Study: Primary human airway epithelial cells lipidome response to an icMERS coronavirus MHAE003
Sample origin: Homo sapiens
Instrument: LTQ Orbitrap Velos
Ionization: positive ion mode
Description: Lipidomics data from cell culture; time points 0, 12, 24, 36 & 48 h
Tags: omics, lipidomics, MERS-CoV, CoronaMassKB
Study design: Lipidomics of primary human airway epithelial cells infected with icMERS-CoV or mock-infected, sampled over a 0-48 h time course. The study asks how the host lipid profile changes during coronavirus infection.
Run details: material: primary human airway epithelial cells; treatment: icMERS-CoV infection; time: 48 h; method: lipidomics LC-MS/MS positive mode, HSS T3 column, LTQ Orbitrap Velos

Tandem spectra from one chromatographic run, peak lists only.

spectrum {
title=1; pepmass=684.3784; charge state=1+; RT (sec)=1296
|mass/charge|height (%)|
|-----|-----|
|639.320|100|
|621.310|6|
|611.326|80|
|583.258|26|
|555.264|5|
|527.195|5|
|433.153|18|
|387.193|4|
|377.091|6|
|369.182|59|
|359.028|4|
|355.069|2|
|331.130|2|
|313.120|5|
|283.109|2|
|253.135|4|
|235.124|6|
|197.072|5|
|181.026|5|
|179.062|3|
}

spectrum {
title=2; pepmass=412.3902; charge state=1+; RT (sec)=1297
|mass/charge|height (%)|
|-----|-----|
|394.483|100|
|393.437|16|
|377.454|10|
|376.433|6|
|370.451|3|
|368.440|3|
|367.441|27|
|351.353|2|
|349.416|14|
|339.403|3|
|305.185|9|
|290.319|9|
|288.289|2|
|286.272|3|
|269.209|7|
|265.167|2|
|254.281|4|
|247.269|3|
|242.291|3|
|237.214|4|
|177.177|3|
|149.143|5|
}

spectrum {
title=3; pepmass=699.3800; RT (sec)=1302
|mass/charge|height (%)|
|-----|-----|
|681.655|3|
|654.616|8|
|641.558|57|
|640.573|100|
|639.604|13|
|612.701|2|
|601.822|2|
}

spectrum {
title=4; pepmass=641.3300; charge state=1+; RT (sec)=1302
|mass/charge|height (%)|
|-----|-----|
|641.327|60|
|623.314|4|
|613.332|100|
|612.328|5|
|585.263|29|
|584.259|8|
|557.269|9|
|529.202|6|
|435.159|11|
|434.157|10|
|388.196|4|
|379.096|5|
|378.095|5|
|371.188|41|
|370.185|49|
|369.182|26|
|332.132|4|
|314.124|4|
|216.123|7|
|197.073|4|
|181.026|13|
|144.101|7|
}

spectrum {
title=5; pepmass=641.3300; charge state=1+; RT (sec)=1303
|mass/charge|height (%)|
|-----|-----|
|623.567|6|
|614.327|6|
|613.561|100|
|612.605|11|
|611.552|3|
|585.519|17|
|584.514|6|
|435.303|2|
|371.347|4|
|370.334|4|
|369.361|3|
}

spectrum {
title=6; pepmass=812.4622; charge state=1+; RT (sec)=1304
|mass/charge|height (%)|
|-----|-----|
|639.310|3|
|627.534|10|
|611.325|2|
|605.549|26|
|310.283|3|
|309.279|8|
|282.251|2|
|207.998|100|
|184.073|27|
|174.149|8|
|156.138|18|
|133.086|2|
|120.966|15|
|110.021|2|
|103.039|7|
|98.096|3|
}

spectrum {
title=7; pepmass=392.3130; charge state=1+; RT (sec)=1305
|mass/charge|height (%)|
|-----|-----|
|337.213|4|
|280.310|3|
|279.328|2|
|262.987|14|
|262.308|100|
|250.895|7|
|250.272|52|
|207.265|3|
|164.033|4|
|149.095|2|
}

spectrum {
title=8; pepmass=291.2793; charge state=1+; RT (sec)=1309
|mass/charge|height (%)|
|-----|-----|
|249.316|22|
|237.197|12|
|234.234|24|
|233.248|61|
|220.203|21|
|219.188|24|
|207.248|88|
|180.052|15|
|163.202|35|
|147.147|22|
|137.133|72|
|133.169|14|
|121.156|25|
|109.140|100|
}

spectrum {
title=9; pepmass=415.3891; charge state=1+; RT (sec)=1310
|mass/charge|height (%)|
|-----|-----|
|398.481|20|
|397.444|100|
|387.396|6|
|359.356|30|
|357.406|7|
|356.301|6|
|355.328|11|
|353.372|8|
|327.228|5|
|317.382|9|
|293.350|12|
|271.186|5|
|239.298|3|
|237.258|4|
|228.249|21|
|211.115|7|
|209.193|4|
|193.240|15|
|151.109|3|
}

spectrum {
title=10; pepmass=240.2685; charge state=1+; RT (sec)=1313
|mass/charge|height (%)|
|-----|-----|
|206.177|5|
|184.004|22|
|183.223|100|
|182.151|53|
|177.030|10|
|165.994|12|
|165.198|29|
|164.203|17|
|141.189|18|
|140.056|26|
|123.108|8|
|97.092|77|
|95.093|8|
}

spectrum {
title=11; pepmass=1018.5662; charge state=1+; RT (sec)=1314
|mass/charge|height (%)|
|-----|-----|
|1001.826|54|
|1001.022|33|
|982.625|15|
|957.692|10|
|933.744|12|
|915.629|10|
|886.405|8|
|875.645|7|
|856.747|7|
|844.693|7|
|833.742|71|
|793.619|13|
|777.620|100|
|776.636|11|
|754.614|10|
|752.767|8|
|549.467|70|
|541.784|8|
|494.661|10|
|493.469|76|
|283.271|10|
|265.175|7|
}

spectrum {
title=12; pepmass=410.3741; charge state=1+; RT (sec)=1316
|mass/charge|height (%)|
|-----|-----|
|394.093|4|
|393.362|25|
|392.435|96|
|390.753|3|
|381.744|3|
|377.436|3|
|373.453|6|
|366.375|3|
|365.431|16|
|363.371|3|
|354.391|6|
|352.403|100|
|349.680|6|
|337.402|5|
|309.314|4|
|281.312|4|
|280.336|7|
|279.271|6|
|278.226|4|
|251.291|4|
|163.205|3|
|149.143|3|
}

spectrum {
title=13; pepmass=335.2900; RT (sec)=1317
|mass/charge|height (%)|
|-----|-----|
|318.380|100|
|275.312|38|
|195.243|82|
|189.189|35|
|181.215|27|
|173.174|27|
|165.173|86|
|151.134|84|
|149.161|66|
|141.135|23|
|137.176|91|
|95.126|86|
|81.083|63|
}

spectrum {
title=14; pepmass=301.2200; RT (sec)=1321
|mass/charge|height (%)|
|-----|-----|
|301.216|100|
|283.206|3|
|245.153|3|
|231.138|2|
|227.143|2|
|217.122|65|
|216.114|13|
|203.106|3|
|201.127|2|
|199.112|2|
|189.127|3|
|189.091|4|
|188.083|3|
|179.143|2|
|175.112|2|
|153.127|3|
|149.060|4|
|135.117|2|
|135.080|9|
|123.080|3|
|95.086|3|
|95.049|3|
}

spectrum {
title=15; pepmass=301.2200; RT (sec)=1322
|mass/charge|height (%)|
|-----|-----|
|292.203|3|
|284.897|2|
|284.193|6|
|263.969|6|
|227.279|7|
|218.068|9|
|217.247|100|
|203.197|8|
|179.168|6|
|120.972|2|
|83.116|8|
}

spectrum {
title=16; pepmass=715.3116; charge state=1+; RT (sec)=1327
|mass/charge|height (%)|
|-----|-----|
|699.456|3|
|698.516|100|
|697.880|15|
|696.975|4|
|642.431|11|
|635.516|13|
|623.229|2|
|622.447|35|
}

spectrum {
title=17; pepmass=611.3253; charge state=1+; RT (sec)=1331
|mass/charge|height (%)|
|-----|-----|
|611.326|100|
|555.264|17|
|499.202|2|
|433.154|12|
|387.193|4|
|377.092|4|
|369.183|58|
|356.070|10|
|355.070|7|
|331.130|7|
|313.120|3|
|300.062|2|
|299.062|2|
|286.010|2|
|285.009|3|
|243.151|11|
|239.095|2|
|221.085|3|
|181.026|10|
|177.164|12|
|149.045|2|
|121.101|2|
}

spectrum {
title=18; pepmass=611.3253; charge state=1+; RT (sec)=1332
|mass/charge|height (%)|
|-----|-----|
|594.519|3|
|593.566|8|
|592.688|3|
|578.362|2|
|565.695|4|
|556.337|2|
|555.436|68|
|527.674|2|
|526.603|3|
|433.296|42|
|387.348|10|
|377.244|3|
|369.350|100|
|356.195|36|
|355.228|23|
|331.245|6|
}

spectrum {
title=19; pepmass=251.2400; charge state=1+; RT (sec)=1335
|mass/charge|height (%)|
|-----|-----|
|235.104|4|
|209.114|11|
|195.245|12|
|192.221|3|
|191.236|40|
|181.222|13|
|180.200|14|
|177.231|48|
|163.198|44|
|151.158|28|
|139.170|35|
|135.170|23|
|125.163|51|
|124.146|22|
|123.158|100|
|112.126|3|
}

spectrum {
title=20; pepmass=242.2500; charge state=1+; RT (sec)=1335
|mass/charge|height (%)|
|-----|-----|
|212.213|36|
|208.259|72|
|200.216|100|
|168.215|86|
|163.918|47|
|123.035|15|
|112.136|27|
|101.102|38|
|71.099|16|
|68.089|18|
}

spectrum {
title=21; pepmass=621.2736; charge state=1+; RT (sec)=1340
|mass/charge|height (%)|
|-----|-----|
|621.274|100|
|565.211|92|
|509.149|15|
|433.118|11|
|377.055|6|
|369.183|2|
}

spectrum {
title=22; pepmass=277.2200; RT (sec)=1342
|mass/charge|height (%)|
|-----|-----|
|260.067|5|
|259.298|43|
|219.275|2|
|203.245|100|
|189.218|3|
|179.214|4|
|165.152|17|
|161.193|2|
|155.186|4|
|151.149|7|
|149.126|9|
|146.194|2|
|135.097|11|
|111.141|10|
}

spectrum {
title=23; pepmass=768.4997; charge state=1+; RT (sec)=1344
|mass/charge|height (%)|
|-----|-----|
|751.664|3|
|750.614|8|
|736.718|5|
|723.803|3|
|721.751|100|
|709.785|2|
|693.623|23|
|599.565|15|
|571.536|58|
|481.544|89|
|453.464|86|
|406.440|7|
|399.416|35|
|371.361|35|
|324.331|7|
|316.365|3|
|284.292|3|
|202.254|3|
|198.254|8|
}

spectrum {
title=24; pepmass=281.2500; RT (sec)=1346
|mass/charge|height (%)|
|-----|-----|
|262.306|9|
|235.952|42|
|212.063|8|
|211.214|44|
|208.005|15|
|207.236|100|
|198.168|8|
|197.230|75|
|183.235|51|
|182.233|16|
|179.233|69|
|171.215|8|
|167.217|6|
|155.171|33|
|141.140|28|
|139.155|7|
|113.047|9|
|95.065|13|
}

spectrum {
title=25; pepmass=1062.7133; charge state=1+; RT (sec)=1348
|mass/charge|height (%)|
|-----|-----|
|1046.661|4|
|1045.940|100|
|1045.297|14|
|1001.859|3|
|957.959|3|
|763.656|6|
|613.472|2|
|525.579|3|
|415.481|3|
|283.323|61|
}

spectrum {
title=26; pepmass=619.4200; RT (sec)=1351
|mass/charge|height (%)|
|-----|-----|
|583.385|5|
|581.380|24|
|367.259|3|
|309.279|100|
|265.254|2|
|227.200|12|
|216.123|7|
|177.112|6|
|175.096|2|
|171.138|12|
|166.159|4|
|155.071|4|
|133.086|22|
|131.070|2|
|123.117|2|
|122.055|4|
|111.044|4|
|99.044|5|
}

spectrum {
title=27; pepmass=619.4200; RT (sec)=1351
|mass/charge|height (%)|
|-----|-----|
|611.106|100|
|601.697|6|
|583.581|15|
|582.452|2|
|581.592|65|
|470.051|2|
|441.404|2|
|404.001|3|
|381.894|2|
|310.300|4|
|227.280|5|
}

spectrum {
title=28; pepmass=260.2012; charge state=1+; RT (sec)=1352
|mass/charge|height (%)|
|-----|-----|
|253.132|11|
|241.294|35|
|232.006|13|
|225.277|41|
|218.825|26|
|218.120|31|
|204.050|100|
|201.180|21|
|189.136|40|
|186.209|38|
|185.134|17|
|171.065|16|
|169.185|32|
|164.200|52|
|147.167|12|
|143.988|30|
|133.173|25|
|124.164|26|
|115.008|14|
|109.138|34|
|104.024|11|
|95.122|16|
}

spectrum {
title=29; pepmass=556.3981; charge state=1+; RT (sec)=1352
|mass/charge|height (%)|
|-----|-----|
|556.397|14|
|184.073|36|
|125.000|4|
|104.107|100|
}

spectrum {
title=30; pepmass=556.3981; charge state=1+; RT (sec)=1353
|mass/charge|height (%)|
|-----|-----|
|548.123|8|
|547.405|13|
|539.559|100|
|538.585|65|
|537.577|19|
|521.511|13|
|520.589|8|
|513.526|17|
|511.624|18|
|510.674|7|
|500.410|8|
|499.481|11|
|498.487|22|
|497.490|46|
|496.484|19|
|495.570|11|
|493.599|23|
|482.541|10|
|444.524|15|
|399.486|10|
|371.392|29|
|184.188|12|
}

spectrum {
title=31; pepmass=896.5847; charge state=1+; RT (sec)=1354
|mass/charge|height (%)|
|-----|-----|
|878.814|7|
|872.229|4|
|864.873|10|
|853.769|7|
|835.745|14|
|821.862|17|
|765.436|4|
|764.773|93|
|711.973|4|
|699.637|60|
|689.908|4|
|682.693|14|
|663.751|4|
|599.596|8|
|582.526|4|
|581.610|100|
|541.602|3|
|499.547|18|
|482.483|6|
|481.568|58|
|399.445|13|
|298.295|32|
}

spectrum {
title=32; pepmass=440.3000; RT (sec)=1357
|mass/charge|height (%)|
|-----|-----|
|440.305|100|
|422.293|73|
|366.266|14|
|365.263|5|
|315.285|2|
|286.301|55|
|285.298|18|
|284.294|27|
|273.315|2|
|268.291|85|
|267.287|29|
|266.284|61|
}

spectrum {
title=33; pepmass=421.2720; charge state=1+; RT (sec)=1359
|mass/charge|height (%)|
|-----|-----|
|267.288|55|
|266.284|100|
}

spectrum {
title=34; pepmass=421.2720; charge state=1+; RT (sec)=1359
|mass/charge|height (%)|
|-----|-----|
|404.477|2|
|402.485|3|
|376.453|4|
|268.048|17|
|155.055|100|
|139.145|2|
|99.069|6|
}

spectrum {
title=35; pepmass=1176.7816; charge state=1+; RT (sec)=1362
|mass/charge|height (%)|
|-----|-----|
|309.278|100|
|227.200|62|
|171.138|58|
|155.070|4|
|133.086|11|
|111.044|3|
|99.044|5|
}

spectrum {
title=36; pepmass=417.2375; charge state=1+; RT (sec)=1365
|mass/charge|height (%)|
|-----|-----|
|400.420|10|
|399.431|100|
|398.443|25|
|389.479|4|
|385.406|4|
|381.429|15|
|380.441|3|
|375.459|5|
|373.409|5|
|371.396|13|
|361.297|32|
|357.427|5|
|355.332|12|
|319.348|8|
|315.380|5|
|298.367|3|
|297.326|10|
|295.344|5|
|291.287|4|
|205.217|4|
|177.017|63|
|137.183|3|
}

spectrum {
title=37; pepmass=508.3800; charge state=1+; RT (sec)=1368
|mass/charge|height (%)|
|-----|-----|
|492.293|4|
|491.492|70|
|490.527|73|
|489.733|13|
|476.655|6|
|463.475|9|
|451.968|5|
|449.495|6|
|448.485|6|
|447.539|5|
|445.542|4|
|435.417|4|
|431.447|6|
|421.403|27|
|406.489|11|
|396.430|13|
|241.185|11|
|240.162|12|
|223.229|3|
|184.172|8|
|181.047|7|
|104.107|100|
}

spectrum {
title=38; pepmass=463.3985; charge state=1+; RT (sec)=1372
|mass/charge|height (%)|
|-----|-----|
|463.401|100|
|420.252|2|
|419.246|2|
|405.334|2|
|391.354|2|
|351.274|42|
|309.276|16|
|217.086|1|
|197.151|7|
|140.107|2|
}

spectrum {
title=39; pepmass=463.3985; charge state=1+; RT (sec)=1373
|mass/charge|height (%)|
|-----|-----|
|446.301|11|
|445.531|15|
|444.661|2|
|420.355|5|
|419.413|5|
|418.457|3|
|417.479|2|
|403.405|3|
|402.335|2|
|352.300|3|
|351.392|100|
|309.364|23|
|197.215|4|
}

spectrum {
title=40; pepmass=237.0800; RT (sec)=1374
|mass/charge|height (%)|
|-----|-----|
|237.083|6|
|195.036|100|
|152.989|3|
|134.979|11|
|116.968|96|
}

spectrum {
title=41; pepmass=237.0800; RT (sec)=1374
|mass/charge|height (%)|
|-----|-----|
|220.150|3|
|219.259|16|
|195.789|10|
|195.079|100|
|179.178|3|
|177.153|4|
|154.162|3|
|140.156|4|
}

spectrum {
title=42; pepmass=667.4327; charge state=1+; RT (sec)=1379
|mass/charge|height (%)|
|-----|-----|
|659.135|9|
|650.572|26|
|649.623|71|
|648.761|11|
|635.519|10|
|632.657|15|
|631.602|9|
|622.519|23|
|618.063|33|
|611.545|28|
|609.572|63|
|607.556|30|
|591.494|9|
|576.640|12|
|569.755|10|
|554.520|11|
|517.528|100|
|509.451|11|
|476.444|26|
|467.504|13|
|375.890|15|
|184.166|11|
}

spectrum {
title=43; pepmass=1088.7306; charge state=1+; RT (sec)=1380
|mass/charge|height (%)|
|-----|-----|
|1072.605|5|
|1071.992|100|
|1071.381|15|
|1027.870|4|
|983.925|2|
|763.651|5|
|657.530|3|
|613.560|2|
|441.442|3|
|353.417|5|
|335.412|3|
|309.385|60|
}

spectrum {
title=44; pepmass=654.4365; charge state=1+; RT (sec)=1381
|mass/charge|height (%)|
|-----|-----|
|637.627|6|
|636.661|15|
|635.997|3|
|619.748|3|
|610.457|2|
|609.560|50|
|608.308|3|
|598.464|8|
|597.646|3|
|596.859|5|
|594.684|3|
|591.605|2|
|578.619|3|
|569.465|3|
|553.482|45|
|479.569|3|
|434.444|4|
|433.427|3|
|342.253|4|
|341.375|100|
|309.298|7|
|285.341|25|
}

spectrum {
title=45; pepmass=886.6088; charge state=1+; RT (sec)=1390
|mass/charge|height (%)|
|-----|-----|
|870.750|2|
|869.842|100|
|869.216|10|
|587.549|3|
}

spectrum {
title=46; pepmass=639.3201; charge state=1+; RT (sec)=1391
|mass/charge|height (%)|
|-----|-----|
|621.541|6|
|612.333|7|
|611.560|100|
|583.470|29|
|527.413|2|
|433.401|4|
|369.374|13|
}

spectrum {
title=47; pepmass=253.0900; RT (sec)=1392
|mass/charge|height (%)|
|-----|-----|
|237.198|2|
|236.219|30|
|235.231|99|
|211.141|5|
|197.220|3|
|196.232|52|
|195.047|25|
|193.109|3|
|180.227|100|
|166.191|2|
|165.204|4|
|156.094|5|
|155.077|6|
|154.139|12|
|153.177|39|
|151.154|7|
|139.158|12|
|138.110|56|
}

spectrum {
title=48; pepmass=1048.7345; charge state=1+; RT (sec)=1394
|mass/charge|height (%)|
|-----|-----|
|1031.939|100|
|988.021|4|
|943.865|2|
|723.742|4|
|617.589|2|
|573.569|2|
|441.470|7|
|397.423|2|
|353.418|8|
}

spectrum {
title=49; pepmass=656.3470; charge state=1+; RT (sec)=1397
|mass/charge|height (%)|
|-----|-----|
|648.162|6|
|639.549|34|
|638.651|31|
|637.977|9|
|624.551|7|
|622.608|5|
|621.696|11|
|611.672|57|
|610.540|10|
|600.526|11|
|599.820|6|
|598.681|19|
|597.689|14|
|596.599|9|
|595.470|12|
|594.517|5|
|584.780|5|
|580.785|100|
|579.741|30|
|544.671|9|
|543.668|8|
|515.594|6|
}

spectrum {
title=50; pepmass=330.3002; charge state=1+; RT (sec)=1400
|mass/charge|height (%)|
|-----|-----|
|330.303|100|
|312.289|48|
|300.289|30|
|294.279|28|
|284.293|1|
|282.279|50|
|270.279|5|
|268.263|2|
|266.283|2|
|265.253|6|
|264.268|4|
|256.263|6|
|252.269|2|
|135.116|1|
|130.086|4|
|123.117|1|
|109.101|2|
|97.101|5|
|95.086|3|
}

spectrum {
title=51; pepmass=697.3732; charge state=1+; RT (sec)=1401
|mass/charge|height (%)|
|-----|-----|
|688.306|5|
|686.986|4|
|680.601|25|
|679.670|38|
|678.590|12|
|670.420|53|
|665.599|4|
|651.822|5|
|641.563|8|
|640.476|20|
|639.472|100|
|637.560|6|
|636.695|5|
|612.597|6|
|611.718|5|
|610.695|6|
|609.717|5|
|599.723|20|
|598.723|5|
|511.517|4|
|491.525|5|
|309.347|7|
}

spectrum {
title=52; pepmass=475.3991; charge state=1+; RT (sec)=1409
|mass/charge|height (%)|
|-----|-----|
|469.308|3|
|466.843|5|
|458.294|8|
|457.449|45|
|444.677|4|
|439.652|4|
|432.196|4|
|421.746|3|
|420.457|6|
|419.375|100|
|402.408|3|
|391.672|6|
|377.411|3|
|347.410|6|
|323.175|4|
|322.394|25|
|289.309|7|
|233.275|2|
}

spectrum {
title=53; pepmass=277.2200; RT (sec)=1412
|mass/charge|height (%)|
|-----|-----|
|260.228|5|
|259.312|37|
|249.285|3|
|235.078|6|
|231.262|5|
|203.173|8|
|175.822|12|
|175.158|100|
|165.155|15|
|151.157|23|
|149.141|13|
|137.172|7|
|135.141|12|
|132.085|3|
}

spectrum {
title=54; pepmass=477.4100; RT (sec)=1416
|mass/charge|height (%)|
|-----|-----|
|462.549|5|
|461.565|32|
|460.677|2|
|459.526|2|
|405.477|3|
|365.420|16|
|364.435|100|
|210.198|3|
|209.218|4|
}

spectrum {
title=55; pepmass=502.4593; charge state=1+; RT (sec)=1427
|mass/charge|height (%)|
|-----|-----|
|485.542|21|
|484.574|15|
|459.440|18|
|457.527|7|
|441.511|17|
|439.434|5|
|392.250|6|
|391.138|100|
|364.918|6|
|364.095|43|
|278.118|3|
|277.298|16|
|252.092|3|
|140.168|66|
}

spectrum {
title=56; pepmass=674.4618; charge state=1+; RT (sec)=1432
|mass/charge|height (%)|
|-----|-----|
|666.356|2|
|665.538|4|
|657.587|57|
|656.901|31|
|655.822|4|
|639.593|25|
|617.813|2|
|616.692|8|
|602.315|3|
|601.430|100|
|600.361|5|
|583.521|11|
|576.763|2|
|561.722|4|
|545.429|66|
|544.422|4|
|527.436|4|
|489.351|3|
}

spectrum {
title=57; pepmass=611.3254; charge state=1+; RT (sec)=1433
|mass/charge|height (%)|
|-----|-----|
|611.326|100|
|555.263|21|
|499.200|4|
|433.154|5|
|387.193|5|
|377.262|8|
|377.090|2|
|376.259|8|
|369.182|68|
|356.070|10|
|355.070|7|
|331.130|10|
|313.120|6|
|293.205|7|
|292.202|27|
|291.193|2|
|285.010|2|
|283.109|2|
|243.151|18|
|221.084|2|
|181.026|14|
|177.164|7|
}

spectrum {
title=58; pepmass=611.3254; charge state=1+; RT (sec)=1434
|mass/charge|height (%)|
|-----|-----|
|594.594|6|
|593.624|7|
|592.643|4|
|578.406|3|
|555.488|80|
|527.583|6|
|526.558|17|
|508.544|5|
|485.526|3|
|484.450|4|
|433.326|14|
|387.428|10|
|377.434|26|
|376.435|43|
|372.214|3|
|369.356|100|
|356.241|27|
|355.266|22|
|331.287|10|
|293.316|5|
|292.326|18|
|243.251|4|
}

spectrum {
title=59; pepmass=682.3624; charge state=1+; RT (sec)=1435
|mass/charge|height (%)|
|-----|-----|
|637.305|55|
|581.242|100|
|525.180|16|
|393.086|3|
}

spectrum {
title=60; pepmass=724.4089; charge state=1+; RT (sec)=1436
|mass/charge|height (%)|
|-----|-----|
|716.208|22|
|707.653|62|
|706.719|100|
|705.792|19|
|694.982|22|
|693.071|14|
|690.824|27|
|675.734|22|
|659.708|24|
|657.603|16|
|641.766|30|
|639.698|31|
|638.617|47|
|637.658|73|
|626.800|29|
|625.796|35|
|618.614|13|
|604.984|24|
|527.650|28|
|517.119|14|
|235.209|15|
|213.018|18|
}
